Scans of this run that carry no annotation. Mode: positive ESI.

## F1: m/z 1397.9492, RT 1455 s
mz,RelativeIntensity
548.4139,49
549.4222,21
575.6237,16
576.7458,17
585.1807,10
819.7504,14
821.5759,8
822.6359,84
823.4764,72
824.5698,13
825.5980,15
828.0393,13
833.4945,13
837.6802,30
847.8440,11
848.8385,25
849.6251,42
850.6222,100
851.5012,53
879.8665,10
1089.3876,21
1116.8473,8
1131.5702,8
1143.8881,14
1299.3883,11
1379.9526,21
1380.6909,9
1381.3889,10

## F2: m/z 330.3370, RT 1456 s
mz,RelativeIntensity
88.1036,12
143.0376,30
145.1706,29
164.1251,17
186.0153,15
220.1799,14
226.2320,13
237.2228,21
254.1509,20
262.1083,27
267.2885,24
270.1991,96
270.8947,43
295.3295,16
313.2747,100

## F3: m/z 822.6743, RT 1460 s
mz,RelativeIntensity
184.0030,100
536.6119,2
548.5926,2
637.6816,1
681.7654,2
763.7565,1
764.6352,1
779.6113,1
804.8149,1

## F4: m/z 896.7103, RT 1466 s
mz,RelativeIntensity
183.9954,100
504.4012,4
522.4755,2
530.3863,1
614.5544,1
632.5605,7
710.7012,1
711.7884,21
712.7769,2
713.7927,2
835.9709,2
836.8265,8
837.8143,6
838.7935,9
878.6619,1

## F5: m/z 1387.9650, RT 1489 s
mz,RelativeIntensity
299.0919,33
550.5345,19
562.9010,13
577.8872,25
608.5500,35
798.8746,16
802.2203,14
811.9166,31
821.4393,96
836.7382,95
838.6000,64
841.6350,13
849.5898,47
850.6918,23
851.6288,9
865.7433,38
866.7192,28
1062.6515,14
1131.7161,45
1328.5188,31
1329.2693,24
1369.6609,25
1370.7751,100

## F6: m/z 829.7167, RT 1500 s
mz,RelativeIntensity
184.0448,100
575.6140,2
576.5193,1
577.4943,2
687.8370,4
688.7180,30
810.6002,1
811.8256,19

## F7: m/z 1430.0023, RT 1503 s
mz,RelativeIntensity
547.6498,29
575.7650,34
576.5583,12
577.5156,23
578.7502,9
579.6028,99
580.6780,23
771.4235,32
835.3590,17
837.5977,31
839.4530,46
841.7734,27
851.5771,60
852.5968,100
853.3396,27
855.6631,85
863.4559,20
866.9001,21
867.7816,62
879.8784,25
891.7119,33
1297.2223,32
1341.6777,55
1369.1271,58
1376.2115,15
1389.9795,44
1411.4474,32

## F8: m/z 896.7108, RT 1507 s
mz,RelativeIntensity
184.0653,100
184.9921,1
528.5594,2
590.5763,1
608.5187,5
613.6490,1
642.0246,1
689.7233,1
711.7550,9
712.7918,4
713.7833,6
836.6790,20
837.7012,23
878.3947,2
879.6884,1

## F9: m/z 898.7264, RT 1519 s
mz,RelativeIntensity
183.9759,100
504.4669,3
616.6812,4
634.5812,7
643.9139,1
713.7538,4
714.6787,2
715.8159,3
838.8083,4
839.7542,4
881.1117,3
881.8477,3

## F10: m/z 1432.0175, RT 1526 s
mz,RelativeIntensity
592.4391,57
731.6980,26
810.7505,41
813.5884,34
819.7349,19
837.9961,78
851.6512,18
852.6117,44
853.6781,46
855.7200,52
857.6093,90
1177.8069,25
1300.2207,9
1300.9233,14
1385.2855,52
1396.2020,100
1402.2001,43
1414.1165,82
1414.8142,27

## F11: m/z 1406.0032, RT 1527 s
mz,RelativeIntensity
547.7003,22
813.5852,13
825.6786,77
826.5166,61
827.6102,61
829.8285,27
831.5638,23
839.5896,12
841.4731,29
853.7595,48
855.6805,48
871.5098,75
885.5092,34
1150.9407,32
1265.7021,31
1345.9689,15
1371.3969,100
1388.2496,81

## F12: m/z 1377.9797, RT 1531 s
mz,RelativeIntensity
524.4594,21
525.7727,27
578.3928,15
579.7198,29
803.4662,45
813.2294,12
854.7811,100
1231.4669,28
1317.8900,23
1327.0692,43
1358.8364,91
1359.9138,45
1362.0616,52

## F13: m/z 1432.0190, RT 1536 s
mz,RelativeIntensity
549.5242,18
574.7290,27
579.7778,18
631.6311,10
719.5366,26
771.6057,19
837.6074,60
839.5391,16
843.4884,29
853.6903,18
854.6187,18
855.5485,87
856.7177,17
857.4336,100
867.6091,28
871.5089,35
885.7595,53
1135.7068,27
1175.6630,27
1177.9542,11
1178.9489,20
1300.1694,40
1341.1428,28
1341.8354,22
1372.1349,22
1373.1537,33
1375.2809,13
1414.6176,93

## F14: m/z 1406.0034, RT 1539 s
mz,RelativeIntensity
470.2335,48
552.9099,16
652.8721,11
703.7826,18
810.7814,10
811.7280,23
825.5444,13
829.6232,15
831.5807,25
841.5586,17
845.5132,17
857.5709,19
858.2721,16
871.4951,12
872.1643,18
885.7179,45
907.8169,13
950.5520,24
1095.1982,10
1151.7227,21
1218.1387,11
1283.8188,26
1356.9817,21
1371.2806,100
1387.0151,21
1387.9706,59
1388.8951,13
1391.0619,26

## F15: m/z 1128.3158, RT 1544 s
mz,RelativeIntensity
270.1569,5
281.0238,21
295.0521,9
325.1052,26
342.1230,7
345.1427,6
355.1332,39
356.1796,27
429.1860,64
430.1645,50
431.6959,6
444.3051,8
503.2157,12
504.1823,15
577.4044,10
691.6890,5
778.7650,7
795.8624,7
805.8107,8
877.6462,15
963.0975,6
963.7192,7
996.8763,7
1024.9260,16
1096.1824,9
1104.1226,6
1111.1945,100
1112.0132,79

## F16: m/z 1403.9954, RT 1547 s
mz,RelativeIntensity
549.7549,16
550.6912,11
551.6394,23
577.9167,25
578.5630,23
579.9271,21
580.6573,24
754.6410,11
797.5986,33
807.6163,17
808.2964,11
824.6273,12
825.8108,79
826.6686,52
827.6755,74
834.6320,17
851.6160,33
852.8063,28
853.5643,100
854.8779,40
882.8586,41
1246.0289,10
1321.9928,23
1344.6761,27
1345.3652,14
1359.9498,9
1385.6072,54
1386.5520,76

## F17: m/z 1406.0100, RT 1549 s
mz,RelativeIntensity
811.8102,44
827.4398,47
829.7819,74
839.6335,38
853.6016,87
854.7944,62
866.6775,61
1316.2028,86
1318.4747,51
1344.1282,16
1371.4290,100
1375.0004,19
1388.0034,84
1389.3005,39

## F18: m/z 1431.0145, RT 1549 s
mz,RelativeIntensity
575.5299,7
577.7513,9
578.7006,33
579.6733,49
580.7075,22
581.5068,3
621.5781,5
798.3434,3
825.4774,3
831.7463,3
835.6835,3
839.5518,4
849.7186,3
852.5067,53
853.5962,100
854.5970,91
855.5854,38
857.0494,7
878.5702,13
881.5804,7
885.9420,4
897.4574,3
919.5282,3
1046.5361,3
1175.8699,8
1178.0541,7
1303.6709,3
1414.1144,12

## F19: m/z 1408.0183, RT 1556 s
mz,RelativeIntensity
575.8496,13
576.7810,13
577.7642,10
781.6396,28
841.6189,25
845.8167,9
856.4564,15
859.7086,27
863.4651,15
865.6819,16
938.7887,10
1155.5735,21
1220.6564,12
1352.5579,11
1371.5658,33
1373.0612,10
1389.3182,100
1390.0911,87

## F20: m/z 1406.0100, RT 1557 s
mz,RelativeIntensity
575.9309,9
779.6578,7
782.8811,4
809.6445,5
826.6545,12
829.5447,3
1051.5768,16
1342.3206,11
1344.2042,6
1346.1411,11
1347.3835,19
1388.1300,22
1389.1664,100

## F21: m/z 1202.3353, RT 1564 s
mz,RelativeIntensity
266.3306,8
267.1458,10
267.9437,9
281.1039,43
282.0687,10
299.1417,12
341.1115,34
342.1289,21
355.0425,46
356.1352,36
429.1834,100
430.1946,53
431.1492,10
503.3134,20
504.2930,30
652.2506,11
870.0853,12
923.0716,8
1022.1031,8
1085.6652,11
1112.8574,18
1117.8567,9
1143.8159,12
1147.4926,10
1149.0090,14
1168.8805,11
1184.9844,95
1186.0961,74

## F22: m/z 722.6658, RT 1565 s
mz,RelativeIntensity
177.1359,1
311.3019,21
312.1882,1
313.3233,9
339.3570,44
340.1478,2
423.4412,45
424.2721,1
449.6523,9
451.4984,28
452.4275,1
596.3809,4
663.6706,1
687.7529,100
704.2276,1
705.0328,14
705.7110,97
706.6946,2

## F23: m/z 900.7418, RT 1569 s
mz,RelativeIntensity
184.0120,100
323.2572,2
504.4097,3
522.3906,2
575.6145,2
599.6050,4
601.5312,2
603.6485,2
604.6644,3
615.6473,4
616.5923,4
617.5753,8
618.6489,9
627.6934,2
628.6374,2
636.6566,5
643.6678,5
644.7669,4
715.8500,5
717.7711,3
782.9595,2
828.7642,5
840.8396,2
842.7878,2
854.8087,2
858.8183,4
882.4365,6
883.5324,9

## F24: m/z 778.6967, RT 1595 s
mz,RelativeIntensity
479.4772,14
481.4786,8
491.4340,2
493.4819,25
505.5272,6
507.5157,100
509.4745,6
519.5269,18
520.8064,1
521.5119,23
533.5162,20
535.5278,42
536.3289,1
547.5237,21
549.5270,5
561.5064,15
563.6279,4
575.5573,6
589.7108,1
742.8569,2
743.6889,19
761.5921,24

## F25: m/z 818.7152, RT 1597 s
mz,RelativeIntensity
311.3520,5
312.3474,5
493.5808,6
494.5246,12
495.5527,7
518.5519,8
519.5541,21
520.5674,42
521.5717,45
522.5676,30
523.5625,17
545.5988,30
546.5770,78
547.5883,98
548.5870,100
549.5808,80
550.5930,4
551.7131,4
572.5732,6
573.6082,18
574.6216,39
575.6061,36
576.5798,20
577.6061,16
782.8208,6
783.7671,18
800.8537,31
801.8061,73

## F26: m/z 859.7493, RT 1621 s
mz,RelativeIntensity
506.4365,6
534.5291,8
535.5806,14
536.6183,9
547.6582,15
548.6682,22
549.6393,40
550.5647,20
561.6298,16
562.5785,17
563.6731,22
564.5400,9
574.6989,10
575.5034,9
576.6331,10
586.6131,14
587.7881,12
588.6754,10
589.5247,7
590.6920,13
592.7714,8
607.6147,8
772.5834,11
799.7643,16
817.7569,10
824.8875,11
841.9067,16
842.8973,100

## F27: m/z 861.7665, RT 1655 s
mz,RelativeIntensity
535.6234,5
536.5269,6
537.6361,3
547.5092,10
548.5249,15
561.5572,39
562.5667,89
563.6060,32
564.5602,60
565.5912,3
573.5515,12
574.6057,28
575.5964,46
576.5638,94
577.3599,7
578.6077,3
588.9645,3
589.6072,51
590.6003,100
591.5958,5
592.6464,6
601.5710,9
602.5784,24
603.7117,3
604.6352,3
618.6687,3
826.8181,13
844.7866,85

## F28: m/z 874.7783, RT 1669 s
mz,RelativeIntensity
547.5944,2
549.5706,5
550.5788,12
551.5760,12
552.6395,2
553.6195,1
573.6693,2
574.8900,6
575.6147,100
576.6070,5
577.5920,6
578.5825,4
579.5953,3
589.6324,1
600.6118,2
601.6142,5
602.7595,5
603.6121,47
604.5781,5
605.6100,5
839.8502,4
857.7664,34
858.4968,1

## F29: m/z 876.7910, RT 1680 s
mz,RelativeIntensity
340.3661,2
548.6552,2
549.5615,3
550.5403,7
551.5511,5
573.7516,2
574.6860,3
575.5919,30
576.5869,97
577.5566,100
578.5764,31
579.5978,29
601.5870,6
602.6082,26
603.6135,46
604.6091,69
605.6058,78
606.5282,2
630.6749,1
631.7075,3
841.8511,8
859.7960,73
860.8823,1

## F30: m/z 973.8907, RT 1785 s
mz,RelativeIntensity
285.2585,14
564.6938,21
581.6987,23
607.6824,7
609.6165,15
641.5994,11
649.8585,8
663.6904,8
670.6223,14
673.6067,10
674.7771,25
676.9525,5
686.7685,19
691.7558,19
701.6596,9
704.8373,14
714.7714,5
717.7946,43
718.8494,7
719.7411,5
789.4482,11
887.9527,9
892.4971,13
893.9943,5
913.9559,100
915.8648,10
956.0170,9
957.2344,22

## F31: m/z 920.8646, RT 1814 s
mz,RelativeIntensity
415.2416,4
521.5814,6
535.5096,25
537.7286,12
549.6374,17
560.2664,4
563.5970,10
577.6603,10
591.6688,37
593.7100,12
605.6902,29
607.6873,16
619.6658,59
621.5867,66
622.4253,5
633.6649,19
635.7823,11
647.6500,44
649.7104,55
661.7451,21
663.8401,4
675.6950,14
735.7637,3
860.5104,5
901.5914,4
903.9042,15
904.6985,3
920.8589,100

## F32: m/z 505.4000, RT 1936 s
mz,RelativeIntensity
174.1679,9
182.2269,10
213.1585,9
253.2487,26
268.0081,10
330.7523,9
337.7808,11
343.3553,8
357.1928,11
379.3359,13
385.1652,13
387.3086,35
388.3973,15
389.1355,16
417.0768,8
419.2309,8
445.2231,64
446.5395,29
447.4765,51
461.3748,11
463.2267,23
464.3106,14
469.2197,15
477.5512,19
478.6579,20
487.4825,100
488.3844,49
497.2590,29

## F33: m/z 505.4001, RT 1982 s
mz,RelativeIntensity
132.9328,9
171.0142,8
174.1162,10
253.1117,21
269.0000,13
273.8789,9
304.1996,9
335.2382,12
385.3243,13
389.2937,33
391.3309,8
412.3704,7
415.3163,10
429.3586,12
434.4028,10
445.3058,66
446.3476,21
447.3772,46
448.1321,14
454.9360,14
463.1171,28
464.1681,17
469.5516,22
477.6718,15
487.4335,100
488.4647,37
489.4697,8
497.0762,26

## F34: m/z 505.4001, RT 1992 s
mz,RelativeIntensity
132.1470,14
193.1609,16
253.1140,39
268.8848,9
277.1202,16
287.2151,10
293.0673,8
309.2707,10
329.3002,9
332.2161,9
353.1901,16
357.1630,10
387.2722,50
388.2343,18
389.1674,12
420.2671,9
424.2515,12
445.1703,57
446.6585,18
447.3296,54
463.1517,44
468.2784,11
469.9012,21
479.2878,20
487.4047,100
488.4216,54
496.0225,13
497.0413,75

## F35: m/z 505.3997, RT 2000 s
mz,RelativeIntensity
96.0609,51
96.9933,56
121.0280,100
152.9807,64
300.7474,51

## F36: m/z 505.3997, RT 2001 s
mz,RelativeIntensity
251.1035,9
253.1006,25
254.1499,10
269.1957,27
291.1331,13
318.1825,10
347.1780,13
359.6873,10
384.9844,10
387.3977,37
388.3057,9
389.2138,14
390.2633,19
397.3517,9
414.7970,12
423.8312,13
437.2762,9
445.2567,65
446.2398,15
447.3899,66
448.3467,25
461.5074,12
463.2433,53
464.3595,17
469.3750,19
470.2867,23
487.5159,100
496.8511,27

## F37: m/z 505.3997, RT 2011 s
mz,RelativeIntensity
174.2027,18
253.1451,17
266.2953,16
269.3125,25
323.1827,17
331.3847,14
357.2152,16
367.2984,13
379.2382,24
386.0410,25
387.3225,22
388.3587,32
389.2432,15
390.3833,22
391.3638,20
445.1799,28
446.2080,21
447.2597,100
447.9414,12
459.3386,31
461.4435,27
463.4116,28
464.8027,13
470.1713,50
487.5813,94
488.4937,88
496.2329,16
497.1473,38

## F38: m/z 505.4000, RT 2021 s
mz,RelativeIntensity
174.1673,15
202.1899,10
238.8826,11
253.0887,14
269.0235,8
319.2002,10
332.3050,11
339.2231,11
347.3513,13
357.2524,10
371.1216,26
377.3444,9
387.0598,24
388.3846,13
389.4691,14
418.3808,8
445.2723,32
446.3882,18
447.4861,27
448.1829,14
453.8830,23
460.5510,18
463.8508,18
467.6938,9
470.0849,11
487.5446,100
488.4560,80
497.0982,60

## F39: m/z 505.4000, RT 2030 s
mz,RelativeIntensity
151.0618,10
222.1778,13
240.1528,11
268.9861,27
319.1867,16
331.2008,14
337.3040,28
347.3596,11
379.1872,26
385.3605,19
387.1366,49
389.0017,31
390.3406,14
401.1962,14
418.2863,28
425.2402,13
445.3405,63
446.2726,29
447.2735,100
460.3523,24
463.2274,15
464.4731,15
469.1775,22
479.2155,17
486.4838,18
487.5099,62
488.3161,89
497.7001,14

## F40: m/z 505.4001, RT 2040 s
mz,RelativeIntensity
171.1208,8
174.2223,15
175.1808,9
221.1906,11
253.1403,24
266.2867,10
343.2802,10
372.2878,14
375.3530,7
379.3360,13
387.1553,30
388.1827,22
389.3383,13
390.4066,7
433.4160,8
445.3253,60
446.4463,8
447.3511,63
459.6949,15
463.2698,21
469.4085,16
470.2787,14
483.4083,8
486.7375,16
487.5856,86
488.4879,100
493.9070,8
497.0650,30

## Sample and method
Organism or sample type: Homo sapiens
Mass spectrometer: LTQ Orbitrap Velos
Study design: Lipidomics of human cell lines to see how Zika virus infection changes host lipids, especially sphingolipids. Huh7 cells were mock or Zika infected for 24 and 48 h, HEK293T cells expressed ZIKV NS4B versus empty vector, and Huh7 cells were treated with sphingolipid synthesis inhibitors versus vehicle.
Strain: Huh7 cell line
Material: cultured cells (lipid extract)
Time: 72 h
Method: positive ion mode lipidomics, LC-MS/MS
Dose: 30 uM
Title: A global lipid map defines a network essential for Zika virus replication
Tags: lipidomics, Zika virus
